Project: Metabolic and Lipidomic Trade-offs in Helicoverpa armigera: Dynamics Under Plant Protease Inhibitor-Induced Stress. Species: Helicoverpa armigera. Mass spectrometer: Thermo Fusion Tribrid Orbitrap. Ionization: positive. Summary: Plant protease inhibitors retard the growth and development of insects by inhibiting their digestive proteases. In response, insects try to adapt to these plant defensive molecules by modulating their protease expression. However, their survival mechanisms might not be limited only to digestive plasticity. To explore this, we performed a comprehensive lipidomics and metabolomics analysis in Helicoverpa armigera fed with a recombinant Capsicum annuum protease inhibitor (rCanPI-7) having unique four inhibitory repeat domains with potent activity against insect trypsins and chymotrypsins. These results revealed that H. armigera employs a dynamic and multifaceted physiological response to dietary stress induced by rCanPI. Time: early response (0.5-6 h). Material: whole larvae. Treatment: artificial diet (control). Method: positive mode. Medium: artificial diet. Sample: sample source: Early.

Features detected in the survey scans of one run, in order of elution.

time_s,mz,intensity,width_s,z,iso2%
579,621.447,2.6e5,19,-,-
579,464.143,2.5e5,396,-,-
579,614.572,2.4e5,13,-,-
579,707.495,2.2e5,15,-,-
579,447.117,2.1e5,26,-,-
579,808.630,2.1e5,13,1,-
579,622.541,1.8e5,23,-,-
579,512.452,1.8e5,9,-,-
579,815.601,1.8e5,11,-,-
579,767.484,1.4e5,13,-,-
579,814.590,1.4e5,15,-,-
579,533.341,1.4e5,49,2,-
579,423.275,1.4e5,13,-,-
579,420.885,1.4e5,8,-,-
579,511.831,1.3e5,15,-,-
579,320.287,1.3e5,15,-,-
579,256.263,1.3e5,11,-,-
579,684.483,1.2e5,11,-,-
579,599.379,1.2e5,10,-,-
579,964.693,1.2e5,19,-,-
579,644.494,1.1e5,15,-,-
579,365.105,1.1e5,15,-,-
579,662.518,1.1e5,13,-,-
579,496.420,1.1e5,17,-,-
579,479.370,1.0e5,10,-,-
579,490.425,1.0e5,15,-,-
579,488.872,1.0e5,12,-,-
579,309.242,9.3e4,15,-,-
581,712.491,1.2e6,22,1,-
581,513.484,6.8e5,11,-,-
581,733.511,3.9e5,11,-,-
581,1045.982,2.4e5,11,-,-
581,782.534,2.1e5,9,1,-
581,836.624,1.9e5,28,1,-
581,574.452,1.8e5,17,-,-
581,734.473,1.5e5,9,-,-
581,489.314,1.5e5,51,-,-
581,468.389,1.4e5,23,-,-
581,813.585,1.4e5,17,-,-
581,547.433,1.3e5,17,-,-
